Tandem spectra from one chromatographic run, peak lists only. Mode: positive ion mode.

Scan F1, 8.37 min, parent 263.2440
67.0585	27
77.0432	44
79.0576	76
81.0734	97
91.0580	74
93.0739	50
95.0900	100
105.0738	38
109.1057	46
121.1073	23

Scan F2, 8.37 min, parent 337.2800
67.0589	26
79.0581	50
81.0741	100
91.0569	18
93.0709	51
94.0794	13
95.0904	100
105.0712	50
109.1054	25
224.0456	14

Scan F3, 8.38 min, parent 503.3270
111.0858	27
133.9882	34
149.0999	18
187.1200	24
389.2586	100
390.2552	31
441.3250	82
459.3335	32
460.3493	20
486.3067	23

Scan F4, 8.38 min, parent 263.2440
67.0581	20
79.0574	62
81.0735	81
91.0574	58
93.0731	60
95.0905	100
105.0769	24
107.0873	12
109.1060	22
121.1052	12

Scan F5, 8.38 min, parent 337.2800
79.0583	62
81.0746	94
91.0606	23
93.0733	75
95.0893	100
105.0755	36
107.0868	41
109.1064	23
119.0882	32
133.1078	23

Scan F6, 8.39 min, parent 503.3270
136.0869	10
149.0950	4
364.0940	7
389.2530	22
434.1196	4
441.3182	16
442.3537	4
458.9935	8
484.0233	6
503.3208	100

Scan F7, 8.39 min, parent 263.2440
67.0590	40
69.0709	20
77.0426	35
79.0607	42
81.0740	100
91.0593	45
93.0730	40
95.0902	88
109.1062	25
133.1037	21

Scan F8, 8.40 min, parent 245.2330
79.0574	30
83.0607	22
91.0574	51
105.0742	47
108.0926	31
109.1098	15
119.0900	59
121.1019	20
124.0917	100
161.1373	22

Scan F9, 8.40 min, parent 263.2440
67.0603	21
79.0581	61
81.0741	100
91.0590	29
93.0755	40
95.0894	85
105.0727	33
109.1047	36
164.0938	32
193.1070	22

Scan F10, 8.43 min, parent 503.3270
261.1125	13
298.9414	33
309.1900	15
389.2621	21
390.1404	13
441.3233	35
442.3166	17
458.0233	33
485.0694	13
503.3296	100

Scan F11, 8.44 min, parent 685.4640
86.1002	61
185.1723	10
199.1868	100
201.1293	84
215.1098	12
227.1825	60
229.1246	21
295.2392	10
296.2028	13
328.1954	39

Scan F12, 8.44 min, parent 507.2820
86.0977	2
95.0801	2
157.0938	4
273.1273	3
283.8664	2
359.1986	14
368.9158	2
425.7961	4
435.3366	3
507.2843	100
